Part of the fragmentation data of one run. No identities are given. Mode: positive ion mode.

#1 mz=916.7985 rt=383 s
```
102.0547;22,
129.1022;27,
187.0719;22,
217.0809;26,
227.1764;23,
228.1319;38,
260.1958;30,
261.0904;32,
301.1143;28,
341.2183;23,
375.1324;22,
487.3228;26,
530.2311;39,
539.2360;26,
539.7397;22,
574.7559;31,
616.3661;22,
624.3003;23,
631.7750;40,
632.2790;30,
673.3865;100,
674.3899;43,
697.2962;55,
697.8000;23,
753.3045;23,
761.8190;30,
762.3214;28,
762.8171;24,
772.4563;81,
773.4556;30,
818.3622;33,
818.8607;27,
874.9028;34,
883.4893;25,
900.5093;66,
901.5190;32
```

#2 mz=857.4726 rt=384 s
```
86.0325;10,
86.0971;11,
103.0575;10,
110.0701;11,
120.0781;18,
129.1025;21,
130.0618;14,
136.0773;25,
147.0767;11,
154.0910;9,
156.0918;11,
161.0416;11,
165.1015;10,
170.1380;13,
186.1266;12,
212.0989;11,
215.1649;11,
237.1316;11,
258.1610;12,
265.1142;12,
276.1454;13,
317.1238;9,
371.2069;11,
399.2371;13,
468.2242;10,
490.7747;10,
540.7952;10,
568.9464;12,
676.3928;12,
717.4092;11,
734.4137;13,
764.8754;12,
831.9254;9,
853.5100;86,
854.5156;100,
855.5218;35
```

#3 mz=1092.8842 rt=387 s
```
226.0815;21,
244.0926;34,
246.0899;23,
260.1975;24,
269.1285;18,
297.1197;23,
315.1279;88,
316.1313;21,
375.1301;22,
414.1946;17,
428.2125;17,
487.3177;29,
511.2562;22,
529.2578;22,
616.3596;19,
624.2926;16,
673.3917;74,
674.3896;30,
772.4573;59,
773.4648;45,
839.3831;20,
895.9022;23,
900.5169;100,
901.5179;49,
952.4115;17,
961.4257;30,
962.4406;16,
999.5886;68,
1000.5893;42,
1001.5927;20,
1017.9434;17,
1026.4460;22,
1026.9393;20,
1082.4938;24,
1082.9857;29,
1092.8821;35
```

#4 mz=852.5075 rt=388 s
```
86.0997;3,
98.0986;2,
115.0844;2,
116.0705;7,
117.0745;2,
120.0787;2,
129.1008;3,
130.0663;2,
136.0751;3,
143.1181;2,
155.0925;2,
155.1269;2,
157.0639;2,
176.1486;2,
187.1448;3,
188.1066;2,
189.0921;2,
191.0589;2,
216.1050;2,
217.0824;2,
217.1357;2,
218.1405;2,
223.1170;2,
224.1017;2,
237.1264;2,
245.1851;2,
254.1147;2,
266.1251;2,
271.0652;2,
272.1552;2,
314.1741;2,
524.7599;2,
599.6069;2,
823.7558;2,
847.4122;2,
852.5092;100
```

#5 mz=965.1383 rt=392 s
```
85.0306;10,
97.0309;9,
97.0537;7,
109.0253;6,
120.0751;9,
128.0424;8,
129.1002;8,
141.1525;7,
145.0509;54,
146.0612;10,
159.0945;10,
160.1017;7,
163.0597;100,
164.0632;9,
165.0597;10,
165.1309;7,
168.0667;7,
176.1553;7,
183.1364;10,
225.1870;8,
245.2250;8,
263.2384;23,
264.2400;11,
281.2014;8,
281.2466;52,
282.2480;11,
289.0912;25,
299.2557;12,
315.8572;7,
325.1119;74,
326.1168;18,
327.1167;9,
443.3138;7,
461.3148;13,
711.9548;7,
735.8350;7
```

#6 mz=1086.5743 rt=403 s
```
116.0722;70,
120.0797;79,
129.0994;21,
143.1201;20,
159.0919;20,
183.1128;30,
213.1610;19,
229.1156;100,
230.1276;21,
241.0987;32,
244.0946;19,
247.1253;32,
258.1054;28,
276.1324;45,
357.1755;28,
375.1884;27,
389.2192;19,
426.2381;20,
441.2101;21,
522.2466;50,
538.3267;21,
554.3000;32,
570.2853;38,
571.2916;23,
627.8328;19,
635.3387;34,
650.3171;22,
742.4084;20,
780.4308;23,
813.4539;23,
895.4575;30,
994.5203;30,
995.5194;28,
1083.4618;21,
1083.6943;19,
1083.9790;23
```

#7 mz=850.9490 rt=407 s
```
72.0832;39,
103.0612;34,
116.0699;60,
120.0788;61,
136.0753;43,
157.1323;72,
163.0665;39,
165.1011;74,
183.1116;65,
185.1277;60,
187.1492;33,
200.1365;37,
214.1197;67,
223.1236;34,
229.1182;71,
230.1169;100,
241.0777;39,
248.1369;40,
259.1083;38,
276.1340;66,
284.1969;50,
357.1725;40,
358.1586;49,
375.1874;38,
397.2392;61,
398.2363;35,
405.1775;47,
425.2372;44,
538.3132;52,
624.2972;33,
641.3237;40,
641.3655;51,
663.8578;37,
734.4019;36,
823.7559;35,
830.8131;35
```

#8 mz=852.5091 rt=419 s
```
86.0970;5,
107.9732;5,
110.0700;5,
115.0950;5,
116.0726;15,
120.0803;5,
141.1086;6,
155.0823;5,
163.0308;5,
173.0928;5,
183.1169;5,
185.1323;5,
189.0977;5,
207.0607;5,
215.1344;6,
231.1511;5,
240.9289;5,
242.2021;5,
353.2128;5,
370.2449;6,
387.7673;5,
390.1750;5,
391.1733;5,
490.1725;5,
533.1511;6,
613.9670;6,
646.2468;5,
647.9006;5,
661.1723;7,
823.7441;6,
827.1373;5,
829.6783;5,
835.0821;5,
839.7369;5,
850.4844;5,
852.5103;100
```

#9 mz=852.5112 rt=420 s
```
120.0774;10,
129.0975;7,
136.0760;16,
138.0586;8,
143.0297;6,
147.0332;6,
147.0597;6,
157.0974;7,
187.1505;6,
201.1306;8,
204.1137;6,
215.1764;8,
217.1311;8,
221.1202;6,
229.1572;6,
235.1403;6,
237.1202;8,
256.1234;6,
269.1220;6,
380.4335;6,
387.1215;8,
444.9098;7,
541.2897;6,
591.3099;6,
623.3734;6,
712.1937;8,
724.3487;7,
728.2959;7,
731.0802;6,
758.4326;9,
798.5392;6,
803.6915;6,
812.9596;6,
839.6389;6,
850.4681;9,
852.5079;100
```

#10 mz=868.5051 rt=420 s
```
79.9438;13,
84.0850;17,
92.0543;11,
117.0744;15,
129.1017;23,
130.0481;15,
131.9986;14,
135.1214;16,
138.0539;11,
176.1089;12,
187.0771;13,
197.1259;12,
197.1714;13,
213.1483;13,
227.1839;12,
228.1372;12,
234.1411;11,
249.0861;25,
293.1558;11,
325.2193;13,
365.1031;12,
384.2047;13,
428.2240;11,
432.1605;13,
437.9584;11,
456.2163;14,
535.9138;12,
544.2358;12,
591.9966;12,
626.3058;24,
720.3282;12,
761.7984;12,
857.4083;12,
861.4944;13,
865.6697;11,
868.5082;100
```

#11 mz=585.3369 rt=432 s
```
99.0441;6,
102.0926;20,
107.0578;6,
123.1153;20,
123.1350;5,
125.0942;7,
129.0998;5,
134.0603;6,
146.1593;5,
159.0655;19,
160.0715;5,
172.9437;6,
175.0261;5,
176.0909;15,
186.1183;6,
194.1261;9,
216.1227;100,
217.1247;20,
217.1995;7,
218.1000;6,
229.1662;5,
237.1355;5,
241.1697;7,
242.1380;7,
264.0564;7,
279.2377;6,
324.2122;7,
354.2045;8,
371.2195;14,
380.9340;6,
388.8918;5,
441.9203;6,
539.3517;5,
543.7999;5,
546.3438;5,
585.3358;23
```

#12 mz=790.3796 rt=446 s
```
105.0710;90,
106.0734;9,
111.0438;3,
119.0489;4,
121.0648;44,
122.0695;5,
129.0546;14,
147.0654;16,
267.1221;38,
268.1253;8,
281.1010;5,
369.1680;4,
387.1792;100,
388.1822;23,
389.1841;5,
404.2045;5,
409.1606;11
```

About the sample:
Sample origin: Solanum tuberosum
Acquired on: maXis Impact
Study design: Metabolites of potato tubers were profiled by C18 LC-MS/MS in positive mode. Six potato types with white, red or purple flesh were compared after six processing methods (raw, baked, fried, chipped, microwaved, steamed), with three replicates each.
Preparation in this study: Potato samples processed by six cooking methods, extracted, 5 ul injected on C18 reversed-phase UHPLC, Bruker maXis Impact, positive-mode LC-MS/MS.
Material: potato tuber
Strain: Mountain Rose
Flesh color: Red
Method: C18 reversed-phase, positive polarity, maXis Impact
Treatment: Microwaved
Dataset: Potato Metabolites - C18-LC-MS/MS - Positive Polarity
